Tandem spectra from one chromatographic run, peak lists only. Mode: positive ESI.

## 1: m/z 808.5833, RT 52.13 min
749.5212 100
183.9730 69
625.5792 19
748.6136 11
624.6741 6
628.8386 4
750.2026 2

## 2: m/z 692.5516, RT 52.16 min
184.0221 100
185.1101 22
186.1390 8
451.4076 6
674.5092 4
452.4084 3

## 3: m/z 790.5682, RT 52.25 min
183.9675 100
605.6052 60
649.5610 40
550.4558 22
747.5856 17
480.5156 4
662.6223 3
692.5470 2
650.8103 2
731.6597 2

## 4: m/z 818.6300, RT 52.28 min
759.4822 100
184.0531 61
720.6027 24
437.3844 12
610.4525 10
614.4874 8
801.8217 7
636.5463 7
507.7816 5
691.7377 5
612.9521 4
515.3044 4
635.3457 4
436.1886 3
424.4504 3
590.3849 3
629.5555 2

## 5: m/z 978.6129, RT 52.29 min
902.4327 100
871.6798 86
960.7260 86
959.6744 79
794.6128 69
961.7626 64
863.4437 63
885.6045 60
949.6877 46
404.1826 43
684.4888 41
845.9376 40
478.1873 40
882.0111 40
693.5107 39
637.2009 38
918.6451 37
618.2018 37

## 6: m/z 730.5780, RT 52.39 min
606.5392 100
184.0117 84
714.1337 22
712.5172 20
669.3792 17
698.1516 16
727.0233 15
584.6704 15
670.8866 15
199.0241 13
392.2527 10
728.2456 8
687.4829 7
711.5425 6
674.2561 6
607.4365 6
605.5388 5
395.3542 5

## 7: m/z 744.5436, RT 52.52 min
603.5416 100
183.9824 72
602.7852 28
684.5525 12
185.0499 11
601.6306 10
685.5126 8
620.5490 5
619.5588 4
726.6445 3
701.5026 2
725.5868 2

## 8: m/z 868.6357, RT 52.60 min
808.5570 100
850.6550 65
685.5415 53
184.0930 42
306.0350 39
584.2903 29
262.0630 29
464.3529 27
478.3784 27
504.5099 26
586.2240 23
801.7063 23
767.1167 19
809.6680 19
563.5468 18
825.5771 18
766.4757 16
810.6841 16

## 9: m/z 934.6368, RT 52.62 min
916.9401 100
878.5516 80
874.7084 70
891.9517 60
879.7596 51
875.8083 51
915.8701 44
780.7937 36
872.5466 31
426.0385 30
677.3868 29
877.0519 28
536.4557 28
701.7225 27
670.7256 27
877.6833 27
389.0795 26
840.2104 25

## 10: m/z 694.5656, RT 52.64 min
184.0730 100
185.0767 27
186.0773 12
124.9996 2

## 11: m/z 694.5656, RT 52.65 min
184.0128 100
185.0311 35
186.1008 11

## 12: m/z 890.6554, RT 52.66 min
831.6438 100
707.4410 43
830.5298 34
872.5145 18
808.7584 15
813.6930 9
848.5118 8
888.4557 7
626.3716 7
530.3542 6
727.6284 6
882.0702 6
767.8232 6
601.6174 6
842.3829 5
382.2292 4
609.6293 4
749.9169 4

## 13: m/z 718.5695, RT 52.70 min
184.0079 100
379.1983 77
185.0721 62
595.3002 43
700.8699 36
388.1243 33
266.2547 21
705.3903 16
482.4963 16
294.2006 16
296.2613 15
658.6257 15
464.3720 14
587.5835 14
147.9553 13
463.4895 13
618.9015 12
477.2801 12

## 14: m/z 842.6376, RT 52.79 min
657.7230 100
783.7241 57
184.0516 54
824.8224 52
656.6833 31
655.6594 23
784.5854 21
782.7390 18
659.4995 17
780.5535 17
755.7346 14
756.6271 12
744.7434 12
208.1088 9
602.5769 9
207.0723 9
779.5283 8
452.2351 7

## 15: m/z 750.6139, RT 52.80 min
365.2688 100
364.2690 77
366.2608 47
386.3074 39
732.5870 33
387.2722 27
385.2663 17
184.0138 9
609.7089 7
731.6229 5
652.5020 3
266.2711 3
185.0082 3
267.2986 3
186.1232 2

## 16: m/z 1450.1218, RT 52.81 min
692.5853 100
758.5681 90
772.6295 16
941.6534 14
706.6276 11
759.5979 9
691.6159 8
690.5811 7
1391.1821 6
760.6089 3
875.6859 3
693.5412 3
704.6166 3
716.6524 2
732.6494 2
717.7154 2

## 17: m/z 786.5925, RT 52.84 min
184.0351 100
185.0578 26
186.1003 12
786.6038 11
743.5039 4
504.5359 2

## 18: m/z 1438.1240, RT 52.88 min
692.6031 100
746.6074 77
706.6012 13
929.6572 12
760.6049 12
691.7457 7
747.6334 6
1379.1689 5
875.6671 5
690.5763 4
693.4822 3

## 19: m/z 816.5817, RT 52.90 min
184.0179 100
757.5715 22
550.3800 18
756.6416 6
718.6757 5
506.4911 4
464.4520 4
798.7236 3
676.0961 3
758.4204 2

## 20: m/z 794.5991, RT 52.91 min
184.0137 100
735.5403 62
184.9865 27
611.5492 12
186.0884 9
653.6462 9
484.4592 2

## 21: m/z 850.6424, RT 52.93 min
850.6416 100
667.5137 69
791.5509 63
665.4288 35
752.7010 30
749.6088 24
763.6222 22
568.3541 20
832.8856 16
831.9546 15
568.9899 14
751.7867 13
835.3108 12
804.5637 10
461.4182 10
525.5131 7
787.8291 7
594.4374 6

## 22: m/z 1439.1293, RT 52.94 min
693.5959 100
692.6191 88
747.6190 80
746.6299 56
694.6934 32
748.6436 31
761.7129 18
930.6722 17
760.5948 14
707.6205 11
706.6614 11
929.7970 9
708.6096 6
762.6398 6
1380.2235 5
1381.2897 5
931.6758 3
832.6550 3

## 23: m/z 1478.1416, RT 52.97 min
692.6433 100
693.6318 91
785.6431 87
784.6234 65
786.6278 19
799.6420 18
694.6282 17
968.7009 14
798.6870 12
706.6243 11
707.6399 11
967.6647 10
1418.1681 10
732.6710 5
1419.2360 5
800.7750 5
746.7067 5
876.6927 3

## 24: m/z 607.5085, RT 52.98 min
279.2476 100
266.2310 15
265.3244 13
589.4968 12
551.4876 11
533.5656 7
261.3139 5
590.4715 4
269.2536 4
277.2749 4
309.2939 4
223.1118 4
175.0744 4
598.8863 3
599.5460 3
291.3183 3
247.2632 3
227.2250 3

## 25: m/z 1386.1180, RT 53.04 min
693.5891 100
692.6019 75
694.5897 26
707.6578 15
706.5984 13
876.6766 9
875.6290 7
708.6269 5
1326.2867 3
877.6854 3
1327.1116 3

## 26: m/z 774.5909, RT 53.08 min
184.0294 100
185.0220 36
390.3353 16
676.7355 10
650.6483 9
756.5890 9
715.5800 5
700.8677 4
186.0677 3
443.3797 3
430.2925 3
717.4823 3
589.8079 2
385.3624 2
491.4507 2
493.1200 2
703.4872 2
742.3329 2

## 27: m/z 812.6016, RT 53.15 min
184.0731 100
185.0767 20
207.9980 16
186.0775 7
605.5508 4
124.9999 3
120.9662 2

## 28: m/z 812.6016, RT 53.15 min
183.9806 100
753.4386 93
725.6183 54
605.5391 42
208.0144 33
714.6191 24
627.5230 18
185.0612 15
689.4027 9
794.5458 9
186.0032 8
754.8392 5
492.2980 4
769.5834 4
645.6339 3
671.7788 3
629.5451 3
525.5819 3

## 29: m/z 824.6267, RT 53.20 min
824.6232 100
806.6530 17
804.1296 16
639.7356 15
184.0331 15
810.2622 15
640.6317 11
561.4803 7
486.2963 5

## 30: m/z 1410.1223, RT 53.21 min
692.5878 100
718.6074 88
693.5920 28
717.6426 21
716.5872 16
706.6224 14
732.6338 12
875.6608 7
901.6420 7
1351.1179 6
694.6445 5
731.7284 4
730.6167 3
707.6987 3
900.6685 3
719.5073 3
899.6697 2

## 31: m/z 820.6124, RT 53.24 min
184.0131 100
185.0359 24
637.5718 14
186.1292 11
820.6029 9
761.6000 7
509.5593 3

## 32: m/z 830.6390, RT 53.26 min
771.6217 100
647.4753 93
812.7675 30
534.2700 29
648.5592 22
668.6781 17
629.3674 17
464.7310 13
520.2074 12
646.4468 11
809.7926 10
521.2206 7
538.6650 7
574.4559 7
184.1644 7
774.7147 6
326.1968 6
449.3530 6

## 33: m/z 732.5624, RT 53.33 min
184.0090 100
608.5870 14
522.8046 8
586.5857 7
267.2694 5
715.6942 5
476.4175 5
673.5398 5
563.7692 4
607.6365 4
266.2480 3
585.5190 3
185.0804 3
468.5696 3
609.6604 2

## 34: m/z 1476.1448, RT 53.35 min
692.6239 100
784.6277 84
718.6439 70
758.6289 53
759.6146 17
717.6497 16
798.6559 15
716.5999 15
772.6138 14
967.7065 12
706.6572 11
732.7291 9
691.8523 8
941.6738 8
693.5380 8
1417.2325 7
785.5504 7
690.6104 7

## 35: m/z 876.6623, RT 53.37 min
693.6427 100
817.7268 77
605.6157 68
858.5087 53
794.8107 48
816.6760 41
714.5566 40
464.5439 40
859.4231 40
594.3304 33
502.3946 30
734.8289 25
478.4920 24
546.4413 24
789.3854 22
764.8077 22
691.5502 21
738.7064 20

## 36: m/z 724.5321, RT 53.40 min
724.5348 100
666.7500 23
364.3566 11
600.8711 7
677.8422 6
650.6902 6
185.0462 6
411.3220 6
668.1871 4
442.3222 4
627.7592 4
482.1637 4
419.3068 4
669.7114 3
706.7275 3
697.0929 2
707.5262 2
623.5603 2

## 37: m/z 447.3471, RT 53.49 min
289.2134 100
141.0414 54
307.2234 28
149.0778 6
429.3111 4
430.8743 4

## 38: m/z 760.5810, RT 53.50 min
184.0016 100
185.0685 7
319.2509 4
662.4399 4
701.3900 4
522.2071 4
740.8954 4
686.6932 4
563.5188 3
715.3700 3
654.7672 3
266.1568 2
504.3825 2

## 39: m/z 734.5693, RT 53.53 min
611.5681 100
184.0969 55
185.2008 16
609.7720 11
715.7513 8
678.6890 7
430.5106 7
463.3140 6
610.4169 5
613.7501 5
635.4696 2

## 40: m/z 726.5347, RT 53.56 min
667.5745 100
707.7428 37
365.2184 36
628.6121 24
666.6296 23
364.4044 18
708.8347 18
719.1700 15
331.3825 15
461.4013 14
347.0514 14
701.2216 13
682.5542 11
440.2497 11
439.4287 10
456.4084 9
487.2455 8
497.4799 8

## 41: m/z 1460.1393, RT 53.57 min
768.6321 100
692.5916 91
718.6497 71
742.6148 45
693.5795 20
767.6641 16
766.6321 15
782.6831 14
1401.2434 12
706.6959 11
951.7657 10
756.6571 10
741.6436 9
732.7173 8
925.6766 6
875.7383 5
781.8309 5
717.6499 4

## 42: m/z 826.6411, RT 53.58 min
796.7266 100
808.8569 78
767.7518 60
627.8075 53
704.4906 49
516.2935 44
216.2552 35
676.6646 33
465.8912 32
664.8260 26
535.7903 23
490.4916 18
800.2200 18
382.0706 17
714.1237 15

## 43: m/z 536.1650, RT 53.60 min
299.0615 100
281.0509 84
149.0448 60
415.0367 51
344.9765 23
359.0283 17
221.0842 14
341.0177 12
167.0553 11
223.0636 10
326.9659 6
239.0948 6
147.0656 5
225.0428 4
503.1075 3
355.0696 2

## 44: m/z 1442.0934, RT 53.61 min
718.7239 100
1083.1108 42
721.7905 37
720.7391 35
718.0386 30
719.6752 29
735.6323 25
748.7268 22
1084.2214 20
576.6171 19
694.5760 16
749.7108 16
693.4818 15
627.7543 13
750.8651 13
577.5907 13
365.2852 13
1372.8531 11

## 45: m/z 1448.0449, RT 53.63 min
724.5634 100
725.5438 96
364.2528 34
947.8887 33
718.5789 22
946.8586 18
361.1927 10
901.7264 10
584.5893 9
731.5254 9
365.2686 9
583.6609 9
706.5392 7
362.2694 5
730.6484 5
484.3137 5
732.6650 3
707.6385 3

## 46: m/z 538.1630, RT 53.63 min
149.0449 100
301.0592 88
299.0617 73
283.0484 71
281.0511 66
417.0348 47
346.9739 40
300.0623 33
282.0519 29
151.0416 27
167.0555 19
361.0265 18
221.0844 15
344.9762 15
150.0438 14
343.0158 12
223.0658 12
345.9773 12

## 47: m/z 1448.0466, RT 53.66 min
724.6235 100
946.8760 34
364.3726 21
361.2933 20
718.7029 18
758.7246 17
730.8041 16
742.5466 14
706.7319 10
899.7841 8
583.7233 8
756.6555 5
725.4855 5
704.5902 5
913.8887 5
746.6023 5
770.7133 4
1088.3508 4

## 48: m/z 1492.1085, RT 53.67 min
719.6271 100
768.5602 93
720.6100 82
772.6750 79
773.7299 75
774.7761 69
769.5945 66
718.6020 66
734.6451 62
627.5566 51
758.4349 49
759.6475 35
1133.5977 33
735.6676 29
628.5207 27
733.6680 26
786.7550 23
775.6807 20

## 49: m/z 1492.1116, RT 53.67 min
719.6191 100
718.5658 91
773.6091 64
772.4707 56
758.7101 30
720.5795 28
734.6611 26
787.6631 26
774.7150 22
956.6600 21
768.4994 21
733.7085 18
786.6857 15
627.5416 12
732.6404 10
1432.2190 8
799.6973 7
770.7223 7

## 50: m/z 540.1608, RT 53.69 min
301.0589 100
283.0477 79
149.0447 72
419.0323 71
151.0415 49
303.0556 46
302.0592 36
284.0486 30
299.0617 29
285.0453 28
417.0343 28
300.0617 28
281.0506 25
282.0516 22
418.0344 21
346.9734 20
348.9709 20
361.0263 16

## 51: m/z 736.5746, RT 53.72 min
183.9762 100
185.0786 30
612.6937 25
186.0825 8
611.8905 7
590.7039 6
497.8115 2

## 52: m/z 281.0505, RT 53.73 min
281.0513 100
265.0201 21
266.9994 6
251.0022 1

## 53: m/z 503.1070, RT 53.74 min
149.0449 100
299.0616 71
281.0510 60
344.9766 44
415.0369 43
167.0554 22
221.0843 21
359.0284 20
341.0180 13
326.9659 13
239.0949 10
147.0656 8
399.0057 2

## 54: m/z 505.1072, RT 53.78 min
149.0448 100
346.9734 50
301.0596 49
417.0346 46
283.0482 43
299.0618 38
281.0506 33
151.0417 33
361.0256 22
167.0551 21
300.0627 18
221.0843 17
150.0433 14
344.9759 14
343.0174 12
282.0523 10
328.9613 9
345.9754 9

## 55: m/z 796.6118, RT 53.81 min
184.0404 100
185.0193 32
186.0082 10
737.6127 4
753.6436 3

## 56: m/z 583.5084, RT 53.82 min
187.1034 100
485.6667 96
351.2856 93
565.6136 53
295.2565 49
293.2301 44
287.2257 43
269.3271 36
547.3074 27
509.6020 26

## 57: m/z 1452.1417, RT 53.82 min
718.6155 100
734.6084 57
748.5764 11
732.6530 11
917.7078 9
1393.1665 4
719.6272 3
901.7499 3
692.6200 2

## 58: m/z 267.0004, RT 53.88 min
224.9786 100
223.9777 12

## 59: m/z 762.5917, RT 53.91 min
184.0298 100
185.0024 30
186.0300 13
719.5483 2

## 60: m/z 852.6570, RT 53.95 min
754.7230 100
667.7493 49
464.3132 39
793.9327 33
184.1155 24
301.9120 23
820.6135 21
343.2083 20
542.1699 19
753.5952 19
466.7726 18
570.3518 16
706.9885 16
384.3701 10
450.3834 10
478.4028 10
664.7242 9
653.6876 9

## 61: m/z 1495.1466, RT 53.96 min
760.6274 100
734.6373 91
761.6136 31
735.6372 28
774.6483 15
748.6616 14
943.6722 6
917.6558 6
775.6422 5
1435.1455 5
749.6227 4
1436.2386 3
918.6593 2

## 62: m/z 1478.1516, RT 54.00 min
718.5952 100
760.6252 72
744.6216 23
774.6212 14
734.5973 13
732.6360 11
943.7526 8
1419.1132 8
748.6482 3
761.6705 3
758.6682 3
901.7125 3
733.5343 2
803.7687 2
845.7488 2

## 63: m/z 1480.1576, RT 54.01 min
719.6201 100
718.6188 97
761.6292 74
760.6161 56
745.6552 26
720.6234 25
744.5786 23
762.6407 17
775.6370 16
734.5875 15
735.6464 14
774.6556 13
733.6074 13
944.7467 11
732.6061 9
943.6410 9
1420.0992 7
746.6532 7

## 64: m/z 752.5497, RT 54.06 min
365.3074 100
364.3274 94
734.6616 70
391.3985 65
388.3891 56
390.4172 53
693.6189 35
389.3176 31
733.6527 29
387.3346 23
366.4280 19
392.3500 17
752.5499 16
735.7142 16
356.2206 16
432.3558 15
518.8563 14
361.2966 14

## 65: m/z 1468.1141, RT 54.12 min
734.6052 100
735.6793 32
761.6682 19
707.6603 16
749.6205 15
762.6469 11
759.9194 10
706.6286 10
748.7644 9
1409.3038 9
884.4813 8
760.5732 7
720.7333 6
708.5393 5
774.6893 5
776.7911 5
1410.0045 5
721.5458 4

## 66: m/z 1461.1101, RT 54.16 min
718.7780 100
744.5790 83
732.7037 17
769.7394 16
693.6340 16
719.7108 12
899.8765 8
1403.3129 6
768.8936 6
692.8335 6
717.5814 6
925.7872 5
901.7821 5
758.9644 5
875.9885 4
1370.9121 4
482.3082 3
803.8184 3

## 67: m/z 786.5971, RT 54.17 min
184.0315 100
503.2616 41
663.5439 40
338.1983 16
349.1736 12
579.5314 10
780.5044 8
412.2587 7
729.5483 7
667.6553 6
524.3592 6
765.1394 6
645.4193 5
727.6082 4
165.9944 4
504.4184 2

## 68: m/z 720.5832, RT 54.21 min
184.0421 100
185.0312 26
186.0904 13

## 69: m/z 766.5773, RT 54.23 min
707.5424 100
184.0427 18
668.5487 14
625.5718 9
708.6307 6
583.6042 3

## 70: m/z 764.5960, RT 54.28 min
184.0729 100
186.0773 45
185.0766 42
187.0808 11
124.9997 4

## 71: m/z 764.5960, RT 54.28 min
183.9999 100
185.0806 73
186.0499 70
705.5756 64
187.0548 15
666.5590 13
504.4279 5
579.3621 5
379.4263 4
498.4353 4
721.5236 4
378.2341 3
680.3925 3
168.1672 3
392.2311 3
283.3389 3
526.4518 2
499.5001 2

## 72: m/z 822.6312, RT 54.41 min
184.0733 100
185.0769 22
639.4407 16
186.0776 8
124.9999 4
640.4441 3

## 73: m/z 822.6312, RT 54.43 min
639.4871 100
763.4576 51
640.5686 9
184.0325 7
566.2935 7
540.4164 4
186.0167 3
507.3451 3
185.0422 3
764.4028 3
752.3380 3

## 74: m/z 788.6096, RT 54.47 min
183.9803 100
185.0294 32
745.3472 17
729.5751 14
505.3374 10
504.3402 8
647.6129 6
690.7664 6
665.5868 5
186.0491 5
605.5603 5
503.1260 4
538.5942 3
523.4995 3
601.9437 2

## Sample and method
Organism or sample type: Homo sapiens
Mass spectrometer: LTQ Orbitrap Velos
Treatment: pandemic H1N1 influenza virus (Cal04)
Time: 7 h
Strain: Calu-3
Extract: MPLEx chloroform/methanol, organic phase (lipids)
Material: cultured lung cells, lipid extract
Method: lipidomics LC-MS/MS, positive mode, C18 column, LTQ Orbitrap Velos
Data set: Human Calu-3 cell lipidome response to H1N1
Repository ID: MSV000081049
